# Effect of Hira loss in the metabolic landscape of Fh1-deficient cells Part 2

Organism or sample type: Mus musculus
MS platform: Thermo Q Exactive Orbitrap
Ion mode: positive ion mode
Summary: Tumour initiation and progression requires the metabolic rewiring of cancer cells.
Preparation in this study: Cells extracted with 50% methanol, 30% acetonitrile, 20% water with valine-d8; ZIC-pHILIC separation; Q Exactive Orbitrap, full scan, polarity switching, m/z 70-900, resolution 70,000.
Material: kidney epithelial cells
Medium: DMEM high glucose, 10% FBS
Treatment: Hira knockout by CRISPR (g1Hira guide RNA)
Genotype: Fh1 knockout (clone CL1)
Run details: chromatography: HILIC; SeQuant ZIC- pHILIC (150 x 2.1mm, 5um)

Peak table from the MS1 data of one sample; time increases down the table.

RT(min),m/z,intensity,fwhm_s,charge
1.32,735.962,5.2e5,11,-
1.32,690.506,5.0e5,14,-
1.32,755.576,4.8e5,11,-
1.32,547.403,4.8e5,9,-
1.32,799.638,3.5e5,14,-
1.34,782.473,1.0e6,14,2
1.34,465.286,9.1e5,14,-
1.34,273.184,8.3e5,16,-
1.34,542.336,8.0e5,8,3
1.34,394.353,6.3e5,16,-
1.34,394.316,5.9e5,10,-
1.34,868.511,5.8e5,11,-
1.34,525.306,5.4e5,13,-
1.34,350.290,5.3e5,10,-
1.34,227.200,5.2e5,14,-
1.34,260.167,5.0e5,6,-
1.34,657.385,4.4e5,9,-
1.34,370.331,4.3e5,13,-
1.34,728.556,4.1e5,18,-
1.36,379.248,1.3e6,14,1
1.36,359.164,1.2e6,10,-
1.36,419.240,8.1e5,24,-
1.36,380.337,6.4e5,16,-
1.36,370.295,5.1e5,19,-
1.36,487.299,5.0e5,11,-
1.36,607.874,4.9e5,8,-
1.36,363.310,4.8e5,13,-
1.36,740.464,4.1e5,13,-
1.36,81.282,3.4e5,8,-
1.36,673.913,3.4e5,9,-
1.38,443.272,1.2e6,15,2
1.38,329.153,1.2e6,16,-
1.38,824.484,1.2e6,14,1
1.38,652.411,1.1e6,13,-
1.38,526.293,8.6e5,14,-
1.38,696.438,7.4e5,20,-
1.38,446.275,7.2e5,10,-
1.38,163.111,7.1e5,10,-
1.38,413.254,6.8e5,13,-
1.38,430.280,6.0e5,11,-
1.38,546.356,5.7e5,11,-
1.38,205.086,4.9e5,13,-
1.38,249.206,4.8e5,6,-
1.38,249.185,4.8e5,10,-
1.38,585.860,3.3e5,7,-
1.38,376.191,3.3e5,11,-
1.38,140.011,3.1e5,74,-
1.40,502.293,1.4e6,11,1
1.40,218.121,1.3e6,7,-
1.40,252.181,1.3e6,7,-
1.40,235.190,1.2e6,10,-
1.40,107.049,1.2e6,14,-
1.40,480.309,7.4e5,13,-
1.40,500.322,6.4e5,24,-
1.40,343.169,6.0e5,15,-
1.40,250.165,5.2e5,10,-
1.40,277.128,4.8e5,9,-
1.40,431.095,4.4e5,11,-
1.40,428.301,4.1e5,13,-
1.42,377.233,1.4e6,15,2
1.42,438.298,1.1e6,13,1
1.42,508.376,9.7e5,14,-
1.42,98.984,9.4e5,25,-
1.42,277.180,8.8e5,15,-
1.42,550.387,7.1e5,14,-
1.42,482.324,5.7e5,11,-
1.42,355.220,5.3e5,13,-
1.42,225.148,5.2e5,10,-
1.42,506.361,4.8e5,9,-
1.42,497.307,4.5e5,11,-
1.42,440.283,3.9e5,7,-
1.42,158.154,3.6e5,8,-
1.44,399.264,1.1e6,16,-
1.44,452.278,1.0e6,15,-
1.44,480.345,1.0e6,11,-
1.44,324.189,7.8e5,13,-
1.44,400.342,6.8e5,14,-
1.44,131.107,5.3e5,9,-
1.44,258.279,4.9e5,10,-
1.44,464.314,4.8e5,13,-
1.44,434.340,4.2e5,8,-
1.44,221.138,3.9e5,11,-
1.44,328.197,3.1e5,5,-
1.44,508.340,3.0e5,9,-
1.44,426.358,2.8e5,6,-
1.47,224.186,1.3e6,9,-
1.47,251.185,1.1e6,11,-
1.47,466.329,7.4e5,14,-
1.47,359.149,7.4e5,11,-
1.47,544.340,7.4e5,13,1
1.47,345.185,6.6e5,16,-
1.47,105.034,6.6e5,11,-
1.47,153.091,6.1e5,10,-
1.47,440.314,5.2e5,10,-
1.47,618.333,4.2e5,9,-
1.47,459.267,3.7e5,6,-
1.47,171.102,3.6e5,9,-
1.47,284.170,3.5e5,8,-
1.47,211.133,3.1e5,9,-
1.49,149.060,9.0e5,13,-
1.49,468.308,7.8e5,10,-
1.49,371.327,7.0e5,9,-
1.49,187.097,5.2e5,9,-
1.49,574.307,4.9e5,9,-
1.49,230.248,4.5e5,9,-
1.49,398.327,4.2e5,11,-
1.49,115.075,3.8e5,6,-
1.49,372.311,3.4e5,6,-
1.49,169.086,2.6e5,10,-
1.51,315.174,1.1e6,15,1
1.51,245.186,9.5e5,5,-
1.51,364.142,6.7e5,5,-
1.51,208.155,6.7e5,6,-
1.51,226.180,6.3e5,6,-
1.51,411.222,6.1e5,6,-
1.51,171.149,5.5e5,137,-
1.51,311.179,4.5e5,21,-
1.51,272.258,4.5e5,6,-
1.51,223.118,3.7e5,8,-
1.51,205.143,3.4e5,135,-
1.51,135.102,3.2e5,16,-
1.53,367.196,1.0e6,6,-
1.53,145.134,9.9e5,6,-
1.53,183.102,8.5e5,9,-
1.53,196.154,8.1e5,5,-
1.53,327.201,7.6e5,6,-
1.53,490.286,5.4e5,8,-
1.53,534.312,4.7e5,6,-
1.53,530.281,4.7e5,6,-
1.53,180.102,4.7e5,10,-
1.53,348.311,4.4e5,10,-
1.53,155.107,3.1e5,8,-
1.53,201.112,2.1e5,6,-
1.55,136.112,1.3e6,13,-
1.55,323.170,1.3e6,4,-
1.55,340.197,1.3e6,4,-
1.55,446.260,1.1e6,6,-
1.55,146.118,1.1e6,6,-
1.55,182.139,8.5e5,4,-
1.55,442.228,7.1e5,5,-
1.55,416.212,6.4e5,5,-
1.55,297.154,6.4e5,5,-
1.55,133.086,5.9e5,10,-
1.55,486.255,5.4e5,8,-
1.55,313.176,5.2e5,11,-
1.55,156.138,5.0e5,6,-
1.55,244.100,4.2e5,6,-
1.55,318.300,4.1e5,15,-
1.55,398.202,3.9e5,5,-
1.55,164.074,3.8e5,8,-
1.55,158.118,3.7e5,6,-
1.55,460.239,3.5e5,6,-
1.55,177.112,3.5e5,8,-
1.55,330.212,3.4e5,5,-
1.57,229.155,1.3e6,5,-
1.57,208.064,1.1e6,5,-
1.57,203.139,1.0e6,6,-
1.57,217.155,9.5e5,4,-
1.57,260.186,9.5e5,5,-
1.57,203.048,9.3e5,5,-
1.57,116.053,8.5e5,6,-
1.57,233.149,8.4e5,5,-
1.57,228.123,7.7e5,9,-
1.57,219.080,7.6e5,5,-
1.57,279.144,7.3e5,5,-
1.57,372.186,6.5e5,5,-
1.57,188.128,4.8e5,6,-
1.57,99.026,3.9e5,6,-
1.57,552.336,3.9e5,4,-
1.57,182.048,3.8e5,6,-
1.57,212.149,3.5e5,4,-
1.57,269.160,3.2e5,5,-
1.57,601.335,3.1e5,5,-
1.57,186.112,2.2e5,14,-
1.59,369.351,1.0e6,21,-
1.59,260.160,5.8e5,6,-
1.59,167.086,3.5e5,5,-
1.59,184.091,3.5e5,8,-
1.59,109.059,3.2e5,6,-
1.59,160.097,3.0e5,20,-
1.59,410.184,2.5e5,6,-
1.59,225.133,2.1e5,8,-
1.61,189.123,1.2e6,9,-
1.61,246.170,8.4e5,6,-
1.61,89.060,2.6e5,8,-
1.61,196.097,2.3e5,13,-
1.61,156.102,2.3e5,11,-
1.61,246.133,2.1e5,20,-
1.61,175.096,1.8e5,15,-
1.61,524.216,1.8e5,8,-
1.63,160.043,1.2e6,10,-
1.63,168.123,6.3e5,15,-
1.63,219.134,5.4e5,9,-
1.63,210.079,4.9e5,9,-
1.63,158.096,3.6e5,15,-
1.63,158.081,3.1e5,21,-
1.63,142.086,2.6e5,19,-
1.63,122.096,2.4e5,11,-
1.63,154.086,2.1e5,10,-
1.63,344.034,2.0e5,59,-
